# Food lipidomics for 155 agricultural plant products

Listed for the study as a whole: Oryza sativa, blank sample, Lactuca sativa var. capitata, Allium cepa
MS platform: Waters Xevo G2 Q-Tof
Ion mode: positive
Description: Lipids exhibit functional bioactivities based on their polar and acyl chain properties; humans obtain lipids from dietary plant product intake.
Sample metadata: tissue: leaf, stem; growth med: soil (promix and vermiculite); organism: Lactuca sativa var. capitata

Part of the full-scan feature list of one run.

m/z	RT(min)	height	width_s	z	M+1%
808.541	8.99	5.4e2	3	-	-
707.653	8.99	4.8e2	3	-	-
783.504	8.99	4.5e2	4	-	-
818.775	8.99	4.3e2	5	-	-
819.766	8.99	3.9e2	4	-	-
802.749	8.99	3.9e2	2	-	-
1368.261	8.99	3.2e2	6	-	-
881.611	9.00	1.1e3	5	1	68
149.025	9.00	9.1e2	5	-	-
562.530	9.00	8.2e2	5	-	-
890.559	9.00	7.4e2	4	-	-
796.685	9.00	6.3e2	4	-	-
978.863	9.00	4.8e2	5	-	-
327.302	9.00	4.4e2	5	-	-
463.428	9.00	3.5e2	5	-	-
285.253	9.00	3.1e2	5	-	-
535.425	9.01	3.6e2	2	-	-
706.646	9.02	5.5e2	5	-	-
979.851	9.02	5.0e2	6	-	-
1022.900	9.04	6.8e2	7	-	-
735.694	9.04	3.9e2	5	-	-
673.678	9.04	3.2e2	5	-	-
734.671	9.05	9.4e2	3	-	-
879.606	9.05	7.8e2	2	-	-
183.151	9.05	4.7e2	2	-	-
781.486	9.05	4.1e2	6	-	-
188.958	9.05	9.2e2	10	-	-
1023.895	9.05	8.8e2	4	-	-
758.560	9.05	6.2e2	7	-	-
690.713	9.05	4.3e2	4	-	-
966.820	9.05	4.2e2	3	1	72
692.500	9.05	3.8e2	2	-	-
694.651	9.06	6.3e2	2	-	-
169.131	9.06	5.2e2	4	-	-
966.846	9.06	4.7e2	4	-	-
940.825	9.06	4.1e2	1	-	-
759.575	9.06	3.5e2	2	-	-
763.760	9.06	3.3e2	2	-	-
536.434	9.07	1.4e3	6	-	-
643.620	9.07	3.4e2	2	-	-
864.814	9.07	3.3e2	1	-	-
734.689	9.07	6.1e2	2	-	-
643.643	9.07	4.8e2	1	-	-
190.962	9.07	4.4e2	2	-	-
647.676	9.07	4.2e2	1	1	47
717.448	9.07	3.7e2	3	-	-
714.503	9.08	1.3e3	4	-	-
279.157	9.08	9.6e2	1	-	-
994.893	9.08	5.5e2	1	-	-
191.179	9.08	4.5e2	3	-	-
929.808	9.08	4.5e2	2	-	-
712.485	9.08	1.0e3	2	-	-
395.362	9.08	5.8e2	2	-	-
716.504	9.08	3.4e2	4	-	-
893.564	9.09	7.1e2	5	-	-
149.929	9.09	4.6e2	1	-	-
167.036	9.09	3.8e2	3	-	-
892.530	9.09	3.5e2	3	-	-
129.102	9.09	3.3e2	8	-	-
575.492	9.09	3.0e2	5	-	-
190.958	9.10	7.8e2	4	-	-
664.693	9.10	4.5e2	5	-	-
929.840	9.10	9.3e2	5	-	-
149.933	9.10	8.7e2	8	-	-
576.502	9.10	3.5e2	3	-	-
693.651	9.11	8.9e2	2	-	-
693.619	9.11	4.4e2	1	-	-
153.136	9.11	3.4e2	3	-	-
338.346	9.11	3.1e2	2	-	-
712.497	9.11	8.4e2	2	-	-
169.135	9.11	6.8e2	4	-	-
545.518	9.11	4.1e2	2	-	-
780.550	9.12	4.4e2	3	-	-
1022.881	9.12	3.8e2	3	-	-
898.820	9.12	3.5e2	1	-	-
397.376	9.12	4.7e2	3	-	-
647.662	9.13	4.2e2	1	-	-
171.148	9.13	3.8e2	8	-	-
758.561	9.13	6.8e2	2	1	78
873.550	9.13	4.9e2	2	-	-
791.725	9.14	5.1e2	2	-	-
688.491	9.14	3.5e2	2	-	-
970.847	9.14	3.2e2	4	-	-
981.877	9.14	3.0e2	1	-	-
712.486	9.14	1.1e3	3	-	-
147.935	9.14	7.7e2	4	-	-
1068.709	9.14	4.0e2	2	-	-
673.475	9.14	3.4e2	3	-	-
895.535	9.14	3.4e2	1	-	-
928.816	9.15	9.9e2	2	-	-
537.441	9.15	6.9e2	4	-	-
856.823	9.15	5.0e2	6	-	-
716.518	9.15	4.9e2	1	-	-
1020.905	9.15	1.1e3	2	-	-
870.805	9.15	9.9e2	2	1	30
697.475	9.16	5.2e2	3	-	-
713.499	9.16	4.5e2	6	-	-
782.555	9.16	4.4e2	8	-	-
1067.728	9.16	4.0e2	2	-	-
895.826	9.16	3.3e2	3	-	-
870.821	9.16	9.5e2	4	-	-
1069.732	9.16	6.2e2	3	-	-
842.774	9.16	5.5e2	6	1	70
147.931	9.16	9.1e2	8	-	-
873.581	9.16	6.5e2	6	-	-
692.636	9.16	6.3e2	1	-	-
889.779	9.16	4.6e2	2	-	-
1067.741	9.16	4.1e2	4	1	107
688.463	9.16	3.1e2	5	-	-
830.782	9.17	1.0e3	5	-	-
1007.901	9.17	5.2e2	3	-	-
782.572	9.17	5.1e2	3	-	-
715.511	9.17	4.5e2	1	-	-
149.022	9.17	7.9e2	6	-	-
893.536	9.17	4.1e2	3	-	-
1070.742	9.17	3.6e2	2	-	-
842.757	9.17	3.6e2	2	-	-
756.552	9.17	3.4e2	7	-	-
715.497	9.18	4.0e2	4	-	-
890.796	9.19	5.8e2	4	-	-
856.793	9.19	4.6e2	3	-	-
170.128	9.20	8.8e2	5	-	-
872.566	9.20	8.2e2	5	-	-
169.137	9.20	7.7e2	6	-	-
890.763	9.20	5.5e2	6	-	-
997.766	9.20	4.7e2	2	-	-
167.031	9.20	3.7e2	6	-	-
879.059	9.20	3.6e2	6	-	-
1006.841	9.20	3.5e2	4	-	-
279.160	9.20	3.1e2	4	-	-
1020.874	9.21	1.1e3	5	-	-
850.748	9.21	8.7e2	6	-	-
758.570	9.21	7.2e2	10	-	-
1022.845	9.21	5.5e2	5	-	-
695.639	9.21	5.4e2	4	-	-
713.482	9.21	3.6e2	9	-	-
1048.891	9.21	3.2e2	5	1	96
199.173	9.21	3.1e2	4	-	-
1083.718	9.22	9.5e2	9	-	-
1081.710	9.22	7.8e2	9	-	-
997.785	9.22	7.8e2	5	-	-
383.368	9.22	5.5e2	8	-	-
719.464	9.22	3.8e2	6	-	-
1023.896	9.22	3.5e2	4	-	-
392.288	9.22	3.5e2	4	-	-
693.449	9.22	3.2e2	10	-	-
712.498	9.23	1.0e3	5	-	-
1122.951	9.23	5.1e2	6	-	-
889.539	9.23	3.4e2	7	1	75
1062.873	9.24	1.1e3	2	1	56
981.864	9.24	6.8e2	8	-	-
693.630	9.24	5.0e2	3	-	-
853.806	9.24	3.4e2	6	-	-
888.780	9.24	3.1e2	5	-	-
680.633	9.25	8.6e2	9	-	-
894.520	9.25	6.3e2	6	-	-
1084.710	9.25	6.2e2	8	-	-
1036.890	9.25	5.9e2	7	-	-
907.498	9.25	5.5e2	6	-	-
695.664	9.25	4.5e2	7	-	-
673.491	9.25	3.0e2	11	-	-
690.504	9.26	1.1e3	14	-	-
954.848	9.26	1.1e3	6	1	68
728.734	9.26	9.2e2	7	-	-
1082.726	9.26	7.6e2	6	-	-
692.617	9.26	7.0e2	3	-	-
894.542	9.26	6.1e2	6	-	-
992.683	9.26	6.1e2	4	-	-
706.644	9.26	4.0e2	6	-	-
749.633	9.26	3.9e2	7	-	-
395.358	9.26	3.6e2	7	-	-
955.860	9.27	1.2e3	4	-	-
621.654	9.27	5.7e2	5	-	-
784.560	9.27	5.6e2	8	-	-
728.723	9.27	3.6e2	5	-	-
698.478	9.27	3.3e2	5	-	-
982.862	9.27	3.3e2	5	-	-
871.559	9.29	1.3e3	7	-	-
993.666	9.29	3.2e2	3	-	-
878.821	9.30	4.8e2	6	-	-
1021.886	9.30	4.3e2	5	-	-
996.861	9.30	4.1e2	7	-	-
610.642	9.30	3.3e2	7	-	-
1019.874	9.30	3.2e2	6	-	-
893.532	9.31	6.9e2	6	-	-
785.533	9.31	4.0e2	4	-	-
876.774	9.31	4.0e2	10	-	-
1050.923	9.31	3.2e2	9	1	73
878.794	9.31	3.0e2	7	-	-
890.787	9.33	6.1e2	7	-	-
129.105	9.33	3.6e2	9	-	-
871.571	9.35	1.1e3	5	-	-
677.620	9.35	4.2e2	7	-	-
710.487	9.35	4.1e2	5	-	-
695.452	9.35	4.1e2	11	-	-
425.792	9.35	7.7e2	2	-	-
151.124	9.35	6.6e2	2	-	-
880.803	9.35	6.0e2	5	-	-
691.506	9.35	5.8e2	11	-	-
678.620	9.35	4.0e2	4	-	-
